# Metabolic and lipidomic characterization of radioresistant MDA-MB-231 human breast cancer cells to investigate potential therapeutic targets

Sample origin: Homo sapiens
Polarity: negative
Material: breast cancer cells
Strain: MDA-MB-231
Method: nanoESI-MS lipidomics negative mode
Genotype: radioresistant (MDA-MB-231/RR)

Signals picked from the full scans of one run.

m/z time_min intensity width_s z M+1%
584.9 1.60 1.9e4 7 1 52
786.3 1.60 1.3e4 16 - -
536.4 1.60 9.0e3 8 - -
586.2 1.61 9.9e3 19 - -
558.9 1.61 8.4e3 14 - -
747.6 1.61 8.9e3 3 - -
885.6 1.61 9.8e3 3 - -
566.4 1.61 7.8e3 1 - -
584.5 1.62 1.4e4 1 - -
584.1 1.62 1.2e4 8 - -
561.1 1.62 9.2e3 9 - -
787.0 1.62 8.7e3 6 - -
563.0 1.62 2.3e4 7 - -
788.5 1.62 1.3e4 6 - -
561.7 1.62 8.0e3 6 - -
562.3 1.62 1.0e4 3 - -
760.2 1.63 7.7e3 2 - -
747.6 1.63 7.5e3 1 - -
564.3 1.63 1.3e4 1 - -
785.8 1.63 1.1e4 1 - -
608.6 1.63 8.2e3 12 - -
565.0 1.64 1.5e4 7 - -
536.8 1.64 1.3e4 2 - -
564.7 1.64 1.2e4 4 - -
747.6 1.64 7.8e3 3 - -
538.2 1.64 7.5e3 4 - -
564.1 1.65 1.4e4 19 - -
786.4 1.65 1.4e4 8 - -
564.3 1.65 1.4e4 2 - -
788.3 1.65 1.1e4 7 - -
536.0 1.65 8.9e3 10 - -
565.3 1.66 1.4e4 1 - -
563.3 1.66 2.1e4 3 - -
786.5 1.66 1.0e4 2 - -
561.3 1.66 8.0e3 6 - -
786.1 1.66 1.4e4 11 1 63
584.9 1.68 1.8e4 8 - -
537.2 1.68 1.5e4 2 - -
787.0 1.68 1.0e4 12 - -
885.6 1.68 9.4e3 4 1 60
536.5 1.68 8.8e3 1 - -
537.1 1.68 1.6e4 8 - -
586.9 1.68 1.2e4 5 - -
747.6 1.68 8.8e3 3 1 70
535.3 1.69 9.7e3 2 - -
565.0 1.69 1.5e4 7 - -
566.1 1.69 9.8e3 6 - -
760.1 1.69 9.5e3 11 - -
584.4 1.69 1.5e4 4 - -
563.8 1.69 1.2e4 2 - -
561.0 1.70 8.4e3 4 - -
582.6 1.70 7.6e3 12 - -
535.1 1.70 1.2e4 7 - -
885.6 1.71 9.0e3 3 - -
609.2 1.71 8.3e3 15 - -
611.0 1.71 7.8e3 14 - -
562.2 1.72 1.4e4 5 - -
594.2 1.72 1.2e4 4 - -
586.4 1.72 1.1e4 9 - -
807.5 1.72 7.9e3 2 - -
561.0 1.73 9.2e3 5 - -
788.3 1.73 1.1e4 7 - -
535.1 1.73 1.1e4 3 - -
583.1 1.73 9.0e3 12 - -
608.8 1.73 8.2e3 3 - -
535.9 1.74 7.9e3 5 - -
885.6 1.75 8.7e3 3 - -
747.6 1.75 7.9e3 5 - -
565.1 1.75 1.6e4 7 - -
564.2 1.75 1.4e4 3 - -
535.1 1.75 1.2e4 5 - -
536.2 1.75 8.8e3 10 - -
566.2 1.75 9.9e3 7 1 56
885.6 1.75 9.3e3 3 - -
565.3 1.76 1.5e4 1 - -
539.1 1.76 7.6e3 5 - -
563.1 1.76 2.3e4 7 - -
786.2 1.76 1.3e4 1 - -
586.5 1.76 8.9e3 4 - -
611.0 1.77 7.6e3 2 - -
785.8 1.77 1.2e4 2 - -
760.4 1.77 9.1e3 12 - -
584.1 1.77 1.1e4 2 - -
562.2 1.77 9.0e3 6 - -
537.1 1.78 1.7e4 7 - -
582.9 1.78 8.3e3 15 - -
788.4 1.78 1.2e4 5 - -
747.6 1.78 8.7e3 7 - -
787.4 1.78 8.6e3 18 - -
583.5 1.78 8.5e3 3 - -
564.3 1.79 1.4e4 5 - -
587.0 1.79 1.0e4 11 - -
534.7 1.79 9.1e3 2 - -
584.1 1.79 9.5e3 2 - -
537.1 1.79 1.8e4 5 1 37
608.2 1.80 7.6e3 10 - -
539.0 1.80 7.5e3 10 - -
787.9 1.81 8.1e3 4 - -
584.8 1.81 1.7e4 6 - -
559.0 1.81 8.9e3 19 - -
789.3 1.81 7.8e3 9 - -
565.8 1.81 7.8e3 5 - -
561.3 1.81 8.9e3 9 - -
564.7 1.82 1.5e4 4 - -
565.0 1.82 1.5e4 5 - -
587.0 1.82 1.1e4 7 1 47
563.1 1.82 2.2e4 3 - -
610.0 1.83 7.6e3 8 - -
885.6 1.83 1.1e4 7 - -
786.0 1.83 1.4e4 4 - -
535.0 1.83 1.2e4 10 - -
559.0 1.84 7.6e3 1 - -
759.9 1.84 7.9e3 6 - -
786.4 1.84 1.3e4 12 - -
785.7 1.85 1.3e4 6 - -
616.1 1.85 7.4e3 14 - -
584.6 1.86 1.6e4 1 - -
537.2 1.86 1.5e4 2 - -
536.2 1.86 8.1e3 7 - -
535.3 1.86 1.1e4 2 - -
788.1 1.86 1.0e4 3 - -
561.3 1.86 8.1e3 7 - -
566.3 1.86 8.9e3 6 - -
563.1 1.87 2.3e4 4 - -
785.9 1.87 1.3e4 7 - -
565.8 1.87 9.2e3 3 - -
760.4 1.87 8.4e3 2 - -
747.6 1.87 7.9e3 3 - -
539.1 1.87 8.0e3 8 - -
594.2 1.88 1.2e4 12 - -
583.9 1.88 8.2e3 5 - -
611.2 1.88 7.4e3 1 - -
584.7 1.88 1.9e4 7 - -
564.2 1.88 1.4e4 9 - -
565.3 1.89 1.4e4 1 - -
885.6 1.89 9.0e3 4 - -
788.4 1.90 1.1e4 1 1 57
585.8 1.90 8.8e3 3 - -
536.6 1.91 1.2e4 2 - -
747.6 1.92 8.7e3 3 1 64
537.1 1.92 1.6e4 3 - -
564.3 1.92 1.2e4 2 - -
785.4 1.92 8.0e3 2 - -
537.0 1.93 1.6e4 2 - -
565.3 1.93 1.4e4 3 - -
586.4 1.93 9.7e3 7 - -
594.2 1.94 1.0e4 5 - -
586.9 1.94 1.0e4 7 - -
562.2 1.94 8.9e3 6 - -
536.3 1.94 8.1e3 2 - -
563.0 1.94 2.3e4 3 - -
788.8 1.94 8.5e3 1 - -
564.6 1.94 1.1e4 3 - -
760.1 1.95 7.5e3 2 - -
584.3 1.96 1.0e4 1 - -
561.3 1.96 8.3e3 3 - -
788.2 1.96 1.0e4 2 - -
609.3 1.96 7.6e3 10 - -
565.2 1.97 1.3e4 1 - -
586.0 1.99 1.1e4 9 - -
